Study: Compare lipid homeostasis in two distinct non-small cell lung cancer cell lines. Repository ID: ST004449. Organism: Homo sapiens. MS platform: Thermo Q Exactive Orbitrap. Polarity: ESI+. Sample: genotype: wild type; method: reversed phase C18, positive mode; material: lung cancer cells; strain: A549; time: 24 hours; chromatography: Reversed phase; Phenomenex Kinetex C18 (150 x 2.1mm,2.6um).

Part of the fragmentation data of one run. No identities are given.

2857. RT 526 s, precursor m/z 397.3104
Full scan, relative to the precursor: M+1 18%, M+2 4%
69.0448, 253;
214.1213, 261;
251.1120, 267;
265.0739, 238;
355.9843, 268;
379.3141, 999;
397.3120, 739

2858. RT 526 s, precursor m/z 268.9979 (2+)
62.9816, 72;
67.2279, 11;
69.0701, 18;
83.0853, 21;
93.8966, 12;
95.0854, 14;
97.7244, 12;
104.4883, 13;
104.9920, 999;
112.2347, 15;
123.0416, 16;
170.5921, 14;
174.5723, 17;
181.0830, 15;
186.9946, 87;
225.7884, 16

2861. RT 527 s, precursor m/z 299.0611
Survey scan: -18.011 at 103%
59.9551, 39;
73.0465, 70;
80.9473, 53;
91.0572, 111;
93.0533, 59;
154.9014, 53;
227.0401, 89;
267.0164, 72;
268.9971, 209;
283.0485, 468;
285.0276, 999;
299.0630, 257

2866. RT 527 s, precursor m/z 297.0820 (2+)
73.0467, 23;
91.0572, 31;
225.0424, 26;
265.0185, 18;
266.9983, 37;
281.0500, 102;
283.0298, 198;
299.0609, 999

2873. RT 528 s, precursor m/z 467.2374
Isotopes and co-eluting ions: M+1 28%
53.9708, 49;
62.9814, 81;
98.8528, 57;
104.9920, 79;
305.0320, 68;
385.2331, 999;
406.1541, 106

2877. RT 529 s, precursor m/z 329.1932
62.0600, 102;
89.1250, 51;
98.9840, 999;
164.9206, 79;
165.8131, 70;
176.9455, 51;
181.0829, 59;
183.0626, 134;
197.0785, 80;
255.1192, 88;
255.2549, 54;
280.1566, 52

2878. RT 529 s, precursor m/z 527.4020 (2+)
86.5278, 94;
87.0437, 129;
89.0596, 999;
101.8928, 101;
102.0677, 131;
103.2425, 110;
117.0906, 116;
133.0856, 654;
164.9211, 137;
177.1113, 201;
209.3347, 139;
210.1230, 120;
253.8705, 141;
301.6319, 126;
484.9710, 136;
554.9440, 114;
695.8428, 120

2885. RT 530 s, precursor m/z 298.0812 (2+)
73.0468, 19;
91.0571, 24;
226.0429, 13;
266.0201, 11;
266.9998, 10;
267.9984, 27;
282.0507, 94;
283.0300, 13;
284.0304, 180;
300.0614, 999

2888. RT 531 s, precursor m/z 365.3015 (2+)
57.0700, 98;
58.0733, 36;
149.0231, 48;
150.0263, 49;
151.0282, 35;
185.0418, 429;
203.0522, 999;
365.3026, 55

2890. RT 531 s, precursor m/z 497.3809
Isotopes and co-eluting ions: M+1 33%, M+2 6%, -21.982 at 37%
73.1073, 513;
116.1395, 518;
177.9154, 542;
194.1766, 533;
462.1104, 618;
497.3785, 999

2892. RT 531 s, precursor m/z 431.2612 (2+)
75.0778, 77;
77.5537, 57;
80.6127, 73;
87.9706, 61;
98.9839, 999;
102.3369, 63;
126.7148, 66;
156.8326, 64;
168.6954, 67;
208.9532, 101;
210.4143, 62;
214.9769, 67;
249.4413, 67;
250.0848, 70;
262.2643, 62;
320.5510, 69;
321.3355, 71;
338.4898, 66;
401.1315, 71

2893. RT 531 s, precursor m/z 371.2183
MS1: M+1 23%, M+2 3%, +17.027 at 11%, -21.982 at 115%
57.0703, 166;
73.0467, 268;
91.0572, 239;
94.8751, 172;
111.0441, 407;
129.0544, 431;
268.2628, 344;
269.1974, 188;
285.0078, 332;
371.2155, 999

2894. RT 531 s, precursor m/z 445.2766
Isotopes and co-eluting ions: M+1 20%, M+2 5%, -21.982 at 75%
53.9832, 138;
60.0557, 999;
121.0301, 178;
199.9611, 182;
215.2472, 238;
218.0221, 184;
229.0107, 192

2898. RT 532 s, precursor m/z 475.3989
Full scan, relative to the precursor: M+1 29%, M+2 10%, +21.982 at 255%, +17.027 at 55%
120.1390, 240;
124.1284, 276;
171.0138, 999;
321.1768, 304

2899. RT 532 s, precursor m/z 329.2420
61.9038, 50;
89.9000, 44;
98.9840, 999;
135.0970, 53;
137.0565, 61;
174.9927, 79;
197.0786, 74;
255.1193, 143;
329.2415, 312

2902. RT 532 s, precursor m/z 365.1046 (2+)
57.0700, 58;
58.0732, 15;
149.0230, 28;
150.0265, 28;
151.0282, 13;
185.0416, 420;
203.0521, 999;
365.1042, 973

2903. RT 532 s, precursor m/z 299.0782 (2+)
73.0466, 15;
79.4226, 11;
91.0571, 28;
91.9974, 23;
96.7825, 10;
227.0418, 18;
260.0141, 12;
260.0425, 12;
268.9967, 38;
283.0481, 106;
285.0272, 191;
301.0587, 999

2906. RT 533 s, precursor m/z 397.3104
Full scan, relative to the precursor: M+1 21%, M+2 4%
51.0690, 192;
80.9474, 291;
164.9188, 371;
248.7894, 278;
273.1056, 255;
331.8802, 298;
379.3130, 935;
397.3114, 999

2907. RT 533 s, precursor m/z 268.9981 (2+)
57.0699, 14;
62.9817, 53;
69.0698, 15;
81.0698, 26;
95.0851, 19;
100.9033, 14;
104.9921, 999;
120.0707, 18;
123.0416, 19;
185.7777, 14;
186.9955, 96

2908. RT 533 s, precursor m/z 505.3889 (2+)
71.0853, 148;
89.0594, 999;
98.5629, 112;
102.0673, 185;
133.0855, 764;
177.1115, 347;
310.2900, 131;
351.4151, 132;
465.2077, 128

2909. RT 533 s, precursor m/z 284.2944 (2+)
54.1476, 14;
56.2936, 14;
57.0700, 29;
64.4648, 18;
68.1378, 16;
68.1416, 19;
69.0697, 21;
71.0856, 23;
80.9478, 19;
102.5855, 18;
164.9203, 42;
174.0670, 17;
174.5455, 16;
220.5542, 18;
284.2942, 999;
286.0270, 58;
302.0589, 259

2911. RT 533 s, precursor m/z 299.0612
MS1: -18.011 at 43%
53.9916, 53;
73.0468, 99;
91.0568, 97;
115.1345, 57;
225.0397, 73;
227.0395, 105;
238.0358, 55;
268.9960, 171;
283.0469, 483;
285.0275, 999;
299.0627, 297

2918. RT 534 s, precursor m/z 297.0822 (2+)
73.0467, 21;
91.0572, 32;
225.0420, 22;
265.0186, 24;
266.9983, 39;
281.0501, 98;
283.0297, 179;
299.0609, 999

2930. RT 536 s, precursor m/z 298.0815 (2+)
73.0467, 21;
91.0571, 19;
226.0421, 18;
266.0190, 11;
267.9987, 27;
282.0508, 83;
283.0299, 13;
284.0303, 188;
300.0616, 999

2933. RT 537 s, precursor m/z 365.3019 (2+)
57.0700, 45;
58.0733, 14;
149.0230, 37;
150.0264, 38;
151.0277, 18;
164.9204, 11;
185.0418, 418;
203.0522, 999;
365.3025, 48

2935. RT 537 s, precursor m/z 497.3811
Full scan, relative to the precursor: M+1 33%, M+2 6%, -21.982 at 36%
58.9123, 291;
91.9969, 387;
126.0947, 350;
188.1271, 357;
189.8663, 361;
335.9075, 400;
348.1688, 460;
355.8492, 379;
383.4588, 430;
497.3793, 999

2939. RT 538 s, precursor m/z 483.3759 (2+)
69.3711, 102;
71.0853, 218;
73.0646, 99;
77.1048, 87;
78.9866, 124;
80.0542, 197;
85.1009, 178;
88.9490, 104;
89.0595, 999;
94.2470, 110;
100.0730, 107;
133.0856, 467;
177.1117, 235;
217.6835, 121;
219.7820, 113;
462.1842, 116;
881.5428, 128

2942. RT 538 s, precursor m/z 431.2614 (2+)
54.0036, 69;
62.7463, 71;
65.3209, 69;
77.5673, 63;
78.8728, 58;
80.1076, 72;
80.7257, 67;
98.9840, 999;
109.9713, 73;
113.9868, 70;
129.1770, 72;
136.6961, 83;
175.7565, 71;
179.3055, 82;
208.9524, 90;
313.6694, 71;
326.1133, 72;
371.1631, 104;
457.1688, 77

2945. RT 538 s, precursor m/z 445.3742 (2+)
50.9361, 16;
54.5205, 14;
56.1452, 18;
58.7655, 17;
60.0557, 999;
77.5444, 19;
80.8881, 23;
215.4164, 19;
219.0516, 20;
222.3314, 17;
272.6904, 20;
416.0266, 23

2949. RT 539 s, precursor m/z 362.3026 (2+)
63.3197, 24;
71.4768, 27;
77.2104, 26;
83.2845, 24;
90.7079, 34;
92.0874, 29;
102.1226, 28;
103.0555, 29;
104.1427, 29;
126.2732, 31;
144.4875, 29;
155.8793, 29;
162.0147, 26;
178.8257, 31;
210.0473, 30;
241.6500, 32;
362.3020, 999

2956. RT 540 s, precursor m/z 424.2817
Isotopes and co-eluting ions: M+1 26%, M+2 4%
83.9021, 570;
96.9924, 894;
121.1300, 654;
166.0428, 724;
171.0112, 730;
214.9854, 733;
272.1895, 813;
366.1069, 999;
421.5152, 820

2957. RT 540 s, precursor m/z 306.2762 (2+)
50.7884, 197;
51.8582, 198;
58.5205, 257;
75.8830, 262;
96.0125, 283;
129.4556, 277;
161.6393, 307;
164.9203, 775;
171.0133, 390;
190.9608, 272;
215.7506, 328;
306.2763, 999;
311.8866, 325

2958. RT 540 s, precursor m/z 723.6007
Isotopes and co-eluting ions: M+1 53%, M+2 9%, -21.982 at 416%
65.9316, 68;
81.0727, 56;
143.8469, 98;
188.8168, 69;
198.0121, 77;
266.7988, 75;
355.6620, 64;
723.5950, 999

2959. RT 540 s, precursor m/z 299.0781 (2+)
73.0466, 16;
91.0571, 26;
143.8569, 11;
215.1626, 11;
217.2905, 10;
227.0393, 12;
267.0165, 18;
268.9951, 32;
283.0489, 108;
285.0275, 205;
301.0587, 999

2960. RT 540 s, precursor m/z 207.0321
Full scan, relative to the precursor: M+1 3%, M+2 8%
60.0557, 999;
61.0882, 483;
141.9417, 555;
149.0957, 493;
207.0320, 990

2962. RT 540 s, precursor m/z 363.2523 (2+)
57.0700, 723;
99.1168, 28;
149.0231, 999;
167.0333, 15

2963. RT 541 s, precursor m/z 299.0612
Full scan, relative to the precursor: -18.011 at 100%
60.0304, 47;
62.9817, 82;
73.0467, 98;
91.0572, 75;
164.9193, 66;
256.8150, 61;
268.9975, 131;
283.0486, 417;
285.0276, 999;
299.0608, 319

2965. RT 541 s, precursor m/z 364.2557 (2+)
54.1993, 19;
56.7985, 20;
57.0700, 902;
58.0733, 164;
64.5609, 17;
95.9889, 27;
103.3035, 23;
142.4854, 20;
149.0230, 999;
150.0264, 546;
263.5334, 23;
296.6659, 23;
344.1101, 23

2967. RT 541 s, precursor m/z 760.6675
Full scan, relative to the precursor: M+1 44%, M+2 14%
59.0605, 47;
60.0557, 999;
176.8672, 36;
345.3130, 30;
401.8056, 34;
407.8065, 30;
482.1547, 37;
483.6738, 38;
574.2018, 37

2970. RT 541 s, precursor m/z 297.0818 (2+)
73.0466, 21;
91.0572, 27;
225.0424, 25;
265.0193, 11;
266.9982, 34;
281.0501, 96;
283.0295, 186;
299.0609, 999
